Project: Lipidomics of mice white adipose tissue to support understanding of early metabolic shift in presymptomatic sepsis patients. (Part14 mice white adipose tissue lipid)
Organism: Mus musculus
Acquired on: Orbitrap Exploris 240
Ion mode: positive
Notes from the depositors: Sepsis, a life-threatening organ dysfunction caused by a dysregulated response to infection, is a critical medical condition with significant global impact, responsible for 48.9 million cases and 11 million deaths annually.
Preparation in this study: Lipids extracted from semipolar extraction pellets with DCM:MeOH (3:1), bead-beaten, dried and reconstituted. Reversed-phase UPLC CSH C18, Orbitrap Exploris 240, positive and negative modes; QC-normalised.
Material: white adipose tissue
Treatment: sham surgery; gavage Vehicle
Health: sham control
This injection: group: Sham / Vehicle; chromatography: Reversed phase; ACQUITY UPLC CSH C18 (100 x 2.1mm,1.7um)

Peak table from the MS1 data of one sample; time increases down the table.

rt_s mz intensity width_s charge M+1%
898 758.670 2.4e6 7 1 52
898 732.617 1.3e6 7 1 54
898 996.310 6.2e5 4 - -
898 786.700 4.8e5 11 1 49
899 684.614 5.9e5 13 1 46
899 906.299 5.1e5 3 1 81
899 1460.325 4.2e5 14 - -
899 1398.266 5.1e6 16 1 131
899 1146.326 3.8e6 5 1 112
899 1339.303 1.3e6 6 1 118
899 1338.302 9.2e5 5 - -
899 1203.393 7.3e5 4 1 93
899 800.716 6.7e5 11 1 51
899 1202.392 6.0e5 5 - -
899 864.764 4.5e5 5 1 68
899 1394.362 3.7e5 5 - -
900 710.630 1.4e6 5 1 48
900 715.585 5.4e5 5 1 56
901 1275.430 1.3e6 3 1 103
901 1274.428 9.9e5 3 - -
901 890.780 9.5e5 5 1 57
901 895.736 6.1e5 5 1 54
901 766.692 4.7e5 4 - -
901 1449.401 4.3e5 5 1 43
901 1247.395 4.1e5 3 1 79
901 1383.401 1.1e6 4 1 104
901 1382.401 7.4e5 4 - -
902 736.645 1.2e6 5 1 57
902 741.600 5.0e5 5 1 52
903 1405.261 7.8e5 17 - -
903 953.764 2.0e6 4 2 120
903 1138.443 1.3e6 3 1 97
903 953.262 9.1e5 4 - -
903 762.661 7.5e5 4 1 43
903 620.707 7.4e5 4 1 44
904 1040.282 1.8e6 4 1 90
905 1454.329 1.8e6 15 1 111
905 804.235 5.6e5 3 2 152
905 1352.412 4.8e5 3 - -
905 1098.332 4.2e5 5 1 90
905 268.978 3.9e5 4 - -
905 526.431 3.8e5 367 - -
905 1378.447 2.1e6 4 1 115
905 1364.434 2.1e6 4 1 126
905 1297.349 1.6e6 11 1 103
905 1337.624 1.4e6 3 1 106
905 1337.201 1.3e6 4 1 106
905 1337.242 1.1e6 3 1 89
905 1336.624 9.5e5 3 - -
905 1336.200 9.4e5 4 - -
905 1377.447 7.3e5 4 - -
905 1260.330 7.1e5 3 - -
905 359.029 6.5e5 4 1 30
905 355.070 6.0e5 5 1 32
905 1338.683 5.1e5 3 2 183
905 1322.387 5.1e5 3 1 102
905 1259.322 5.0e5 3 - -
906 788.677 9.9e5 7 1 72
906 1363.429 4.5e5 3 - -
906 817.610 4.3e5 5 1 32
907 1395.369 9.7e5 7 1 95
907 920.311 7.8e5 4 1 90
907 812.654 6.5e5 5 1 60
907 793.630 3.8e5 4 - -
907 1340.305 2.9e6 15 1 73
907 1305.312 6.0e5 5 1 111
907 1278.362 5.4e5 3 1 122
907 1304.315 4.2e5 11 - -
908 1353.347 4.5e6 3 1 103
908 1352.345 3.1e6 3 - -
908 1408.414 1.1e6 3 1 130
909 1248.250 3.9e6 7 1 118
910 1233.382 5.6e5 3 1 91
910 1065.781 4.4e5 5 2 160
910 1232.382 4.0e5 3 - -
910 1191.281 3.7e5 5 - -
911 1110.360 1.3e6 3 1 110
911 1489.320 1.0e6 40 1 115
911 814.692 5.2e5 5 1 56
913 1447.374 3.9e5 13 1 120
913 1038.357 4.1e6 4 1 101
913 990.274 1.3e6 4 2 191
914 1348.448 8.0e5 4 1 112
914 1457.424 5.4e5 3 1 101
915 1467.006 8.5e5 5 1 85
915 840.707 4.6e5 7 - -
916 841.246 3.0e6 4 2 164
917 1356.309 1.0e6 9 - -
918 1452.465 1.7e6 4 1 114
918 1438.456 1.6e6 4 1 125
918 1411.662 7.7e5 3 1 126
918 1411.614 6.8e5 3 - -
918 1410.202 6.6e5 3 1 137
918 1433.359 6.5e5 6 1 80
918 1279.331 5.4e5 5 1 107
918 1414.658 4.7e5 3 - -
918 1335.335 4.4e5 2 - -
918 1333.340 3.8e5 3 1 87
918 1412.133 3.8e5 3 - -
919 1411.253 8.8e5 4 1 118
919 866.724 8.6e5 5 1 65
919 1488.319 7.9e5 28 - -
919 1102.790 7.5e5 4 2 104
919 1188.284 6.0e5 6 1 111
919 1451.459 5.8e5 5 - -
919 512.416 3.8e5 61 1 26
919 371.241 3.8e5 11 - -
919 1212.464 1.4e6 3 1 93
919 871.679 5.0e5 4 1 48
920 1114.299 1.2e6 3 1 106
920 1353.385 5.6e5 4 1 100
920 892.795 4.4e5 11 1 53
921 712.645 4.4e5 11 1 49
921 1427.370 2.5e6 3 1 113
921 1426.369 1.7e6 4 - -
921 954.263 5.9e5 4 2 86
921 1482.431 4.1e5 3 1 145
922 1027.783 2.6e6 4 2 152
922 892.740 1.4e6 4 1 63
922 1027.283 1.2e6 4 - -
922 897.697 6.5e5 4 1 60
922 913.669 5.1e5 4 1 79
922 854.724 4.6e5 4 1 55
923 994.328 4.4e5 4 1 96
925 764.677 8.9e5 5 1 53
925 769.632 4.4e5 5 1 50
926 1366.403 4.2e6 3 1 135
926 1184.378 1.3e6 3 1 107
926 795.647 5.6e5 5 1 62
926 1422.467 5.1e5 3 1 132
927 1128.316 6.5e6 4 1 107
927 790.692 1.4e6 5 1 55
927 1139.799 3.8e5 6 2 157
928 1112.375 2.3e6 3 1 108
929 1469.021 4.3e5 5 1 63
929 816.708 2.5e6 5 1 56
929 821.663 1.3e6 5 1 55
929 1488.346 9.2e5 3 - -
929 623.002 4.4e5 3 2 82
929 1485.698 4.2e5 3 2 138
929 1485.253 4.2e5 3 1 99
930 837.638 7.8e5 5 1 59
930 648.738 7.5e5 4 1 57
930 872.771 5.6e5 6 1 57
930 858.756 3.8e5 5 1 55
931 1064.292 1.4e6 4 2 203
931 990.774 4.3e5 4 2 119
931 1280.330 4.0e5 5 1 64
933 1286.483 1.1e6 3 1 112
934 842.723 3.3e6 6 1 66
934 847.679 1.7e6 5 1 62
934 863.653 1.1e6 5 1 60
934 898.785 8.8e5 5 1 58
934 884.771 5.9e5 5 1 54
934 1189.315 6.5e5 3 1 91
934 1188.313 4.6e5 4 - -
936 910.788 1.2e6 5 1 64
936 961.818 4.5e5 5 1 63
936 873.695 3.9e6 4 1 60
936 889.669 2.5e6 5 1 60
936 924.801 1.4e6 6 1 63
938 1441.423 3.4e6 3 1 116
938 1440.422 2.3e6 4 - -
938 950.817 3.6e6 4 1 65
938 936.802 2.7e6 4 1 65
938 922.786 2.0e6 4 1 64
939 915.684 4.5e6 4 1 65
939 1101.802 2.1e6 4 2 143
939 1101.302 9.7e5 4 - -
940 1202.335 4.4e6 4 1 119
940 1259.398 1.0e6 4 1 103
940 1258.397 8.2e5 4 - -
940 830.724 6.3e5 4 1 54
940 944.771 6.2e5 4 1 88
942 1186.394 1.2e6 4 1 111
942 856.739 6.4e5 8 1 57
945 1304.440 6.7e6 3 1 126
945 766.693 5.8e5 5 1 53
945 740.677 5.6e5 5 1 45
945 1360.502 9.8e5 3 1 135
945 882.755 4.3e5 4 1 65
947 792.708 2.5e6 5 1 54
947 797.663 1.2e6 5 1 53
947 1138.312 8.4e5 4 2 203
947 813.637 5.9e5 5 1 62
947 1263.333 4.1e5 3 1 93
947 839.654 1.6e6 5 1 56
947 848.769 7.9e5 5 1 53
947 834.754 4.6e5 5 1 55
948 823.679 3.1e6 5 1 53
948 874.785 2.3e6 5 1 53
948 860.770 1.3e6 5 1 59
949 920.770 1.9e6 5 1 65
949 925.726 8.0e5 5 1 64
949 941.700 5.7e5 5 1 70
949 976.833 4.2e5 4 1 60
949 962.818 3.7e5 4 1 53
949 637.017 4.0e5 3 2 91
950 865.668 3.7e6 6 1 60
951 900.800 5.2e6 7 1 58
951 886.786 3.3e6 6 1 62
952 1277.354 4.5e6 3 1 108
952 1276.353 3.5e6 3 - -
952 1332.417 9.7e5 3 1 113
954 1260.412 6.9e5 4 1 124
954 1175.321 7.1e5 3 2 186
954 780.708 3.8e5 4 - -
955 202.078 2.7e6 6 1 18
955 910.786 4.9e5 4 1 73
955 969.715 4.5e5 5 1 67
955 986.703 4.3e5 4 1 57
956 966.849 6.6e5 5 1 69
956 980.867 6.1e5 5 1 72
956 937.797 6.0e5 4 - -
956 203.086 5.0e5 8 - -
956 1378.458 4.6e6 4 1 131
956 728.659 1.8e6 10 1 57
956 683.601 1.4e6 8 1 48
956 1434.520 1.1e6 3 1 129
957 742.675 2.5e6 9 1 50
957 920.770 1.7e6 4 1 57
957 946.786 1.1e6 4 1 61
957 976.833 4.7e5 4 1 49
958 705.583 4.7e6 10 1 47
958 832.739 1.2e6 6 1 61
958 721.553 9.5e5 9 1 45
958 806.722 5.5e5 6 1 57
958 925.727 4.7e5 3 - -
958 978.848 4.7e5 5 1 75
958 927.741 8.0e5 5 1 63
958 837.694 4.9e5 5 1 55
959 862.270 6.5e5 3 2 163
961 858.755 2.7e6 5 1 59
961 863.711 1.2e6 5 1 59
961 879.685 6.7e5 5 1 61
961 707.588 5.9e5 10 - -
961 1212.329 4.8e5 3 2 201
962 884.770 2.0e6 5 1 59
962 889.726 9.1e5 5 1 65
962 905.698 5.4e5 5 1 56
964 1351.372 3.2e6 4 1 108
964 1350.372 2.4e6 4 - -
964 1407.436 8.5e5 4 1 119
964 1406.434 5.8e5 4 - -
965 1334.431 4.2e5 3 1 120
965 922.786 2.7e6 5 1 66
965 794.723 2.1e6 5 1 53
965 927.741 1.2e6 4 1 64
965 850.783 9.7e5 5 1 61
965 799.678 9.5e5 4 1 54
965 978.848 8.5e5 4 1 73
965 943.715 8.2e5 3 1 58
965 768.708 7.7e5 7 1 55
965 950.814 4.9e5 5 1 46
965 815.652 4.7e5 3 1 43
965 964.833 4.4e5 4 1 83
965 836.770 4.2e5 5 1 56
966 824.770 4.1e5 9 1 53
967 825.694 4.3e6 4 1 62
967 1452.476 2.7e6 3 1 129
967 841.668 1.8e6 5 1 59
967 876.799 5.0e6 5 1 55
967 862.786 2.3e6 5 1 55
968 867.684 6.1e6 4 1 64
968 900.279 3.0e6 3 1 76
968 899.279 1.5e6 3 - -
968 1249.840 6.9e5 4 2 181
969 936.685 4.1e5 3 - -
970 873.863 5.3e5 4 - -
970 482.405 5.3e5 156 - -
971 203.086 1.3e6 5 - -
971 886.785 9.7e5 3 1 55
971 912.800 7.7e5 3 - -
971 945.715 6.6e5 5 1 61
971 700.597 4.5e5 7 - -
971 924.801 4.2e6 7 1 64
971 982.881 1.0e6 5 1 98
971 913.797 8.2e5 5 - -
971 971.730 6.6e5 5 - -
971 939.813 6.2e5 5 - -
971 963.703 6.1e5 3 1 41
971 962.703 5.1e5 6 - -
972 968.865 1.0e6 4 1 79
972 948.800 6.2e5 6 1 64
972 783.726 4.7e5 7 - -
972 961.699 4.4e5 3 - -
972 722.528 4.0e5 15 - -
973 897.775 5.3e5 3 - -
973 978.848 3.7e5 3 - -
974 980.864 8.4e5 5 1 67
974 1481.455 7.0e5 3 1 106
974 782.723 6.1e5 9 - -
974 952.833 5.7e5 4 1 56
974 1480.454 4.3e5 3 - -
975 1424.391 2.0e6 3 1 135
975 929.757 1.1e6 4 1 66
975 945.731 7.3e5 3 1 62
975 808.739 5.5e5 9 - -
975 966.848 5.1e5 5 1 72
975 1286.849 4.6e5 4 2 222
976 1100.313 5.6e6 4 - -
977 834.755 1.7e6 5 1 57
977 936.289 1.7e6 3 2 168
977 839.710 7.9e5 5 1 65
977 860.770 3.3e6 5 1 64
977 238.099 1.4e6 5 1 15
977 881.700 8.7e5 5 1 61
977 855.684 4.0e5 5 1 61
978 865.726 1.6e6 5 1 63
979 886.786 2.3e6 5 1 61
979 891.742 1.2e6 5 1 63
979 907.716 6.9e5 5 1 61
979 943.851 5.9e5 6 - -
981 912.801 5.6e5 5 1 73
983 1137.321 3.4e6 4 - -
983 885.861 6.4e6 4 1 57
983 871.846 3.5e6 4 1 59
983 850.728 2.8e6 3 1 60
983 857.830 2.5e6 3 1 60
983 833.747 5.1e5 3 - -
983 884.854 3.9e5 4 - -
983 855.813 3.8e5 3 - -
983 856.819 3.6e5 4 - -
984 827.710 2.5e6 4 1 57
984 973.298 1.7e6 3 2 187
984 828.791 1.2e6 3 - -
984 843.684 9.5e5 4 1 64
984 1498.409 5.7e5 3 1 145
984 801.694 5.3e5 5 1 51
985 878.813 3.6e6 5 1 54
985 869.700 3.5e6 6 1 61
985 796.738 1.8e6 6 1 57
985 864.802 1.8e6 3 1 56
985 838.786 4.1e5 7 1 48
985 852.796 9.4e5 6 1 43
987 888.801 5.5e5 4 1 86
987 368.425 4.3e5 25 - -
987 937.700 4.1e5 5 1 94
987 941.829 4.0e5 5 - -
987 670.242 3.9e5 118 - -
987 202.078 4.6e6 5 1 11
987 203.086 1.3e6 4 - -
987 984.894 1.0e6 4 1 38
987 915.815 7.3e5 4 - -
987 947.739 6.7e5 7 1 59
987 964.718 6.4e5 5 1 62
987 973.742 4.4e5 5 - -
987 760.463 4.0e5 7 - -
988 926.817 5.8e6 4 1 71
988 921.731 5.5e6 6 1 69
988 970.878 6.8e5 4 1 51
989 1174.831 6.4e6 3 2 138
989 1174.331 2.5e6 3 - -
989 982.880 1.2e6 4 1 74
989 954.848 5.1e5 3 - -
989 931.773 9.5e5 4 1 81
989 968.864 7.2e5 4 1 53
991 1010.808 2.1e6 3 2 144
991 1010.307 1.1e6 3 - -
993 810.755 6.6e5 11 1 56
993 836.771 6.9e5 5 1 54
994 862.786 1.3e6 5 1 64
994 867.741 6.8e5 5 1 58
995 1211.841 4.3e6 3 2 158
995 1211.341 1.7e6 3 - -
995 888.802 1.5e6 5 1 59
995 893.757 7.2e5 5 1 63
995 914.817 5.3e5 5 1 69
995 909.731 3.9e5 5 1 60
998 1047.317 7.7e5 3 2 188
1001 1248.850 2.9e6 4 2 157
1001 1248.350 1.1e6 4 - -
1002 906.848 6.3e6 4 1 58
1002 855.741 4.4e6 4 1 61
1002 918.849 4.4e6 5 1 69
1002 897.731 3.4e6 5 1 62
1002 892.833 2.4e6 4 1 64
1002 871.715 1.8e6 4 1 56
1003 907.773 5.6e6 5 1 63
1003 930.847 3.2e6 5 1 57
1003 944.865 3.2e6 5 1 69
1003 923.746 2.8e6 5 1 61
1003 824.770 2.5e6 5 1 65
1003 880.832 1.5e6 5 1 48
1003 829.726 7.4e5 5 1 75
1003 866.818 5.5e5 5 1 52
1003 928.833 2.8e6 4 1 69
1003 984.895 9.4e5 4 1 70
1003 933.789 7.6e5 5 1 63
1003 970.880 4.4e5 4 1 70
1003 956.864 3.9e5 4 1 56
1004 1084.326 5.7e5 3 2 204
1004 949.762 5.2e5 4 1 55
1006 1285.359 9.1e5 3 2 242
1010 1121.836 8.8e5 3 2 144
1010 1121.335 3.8e5 3 - -
1011 1322.369 5.8e5 3 2 238
1011 838.786 3.9e5 9 1 62
1013 1338.277 2.0e6 4 1 90
1013 1333.322 1.7e6 3 1 92
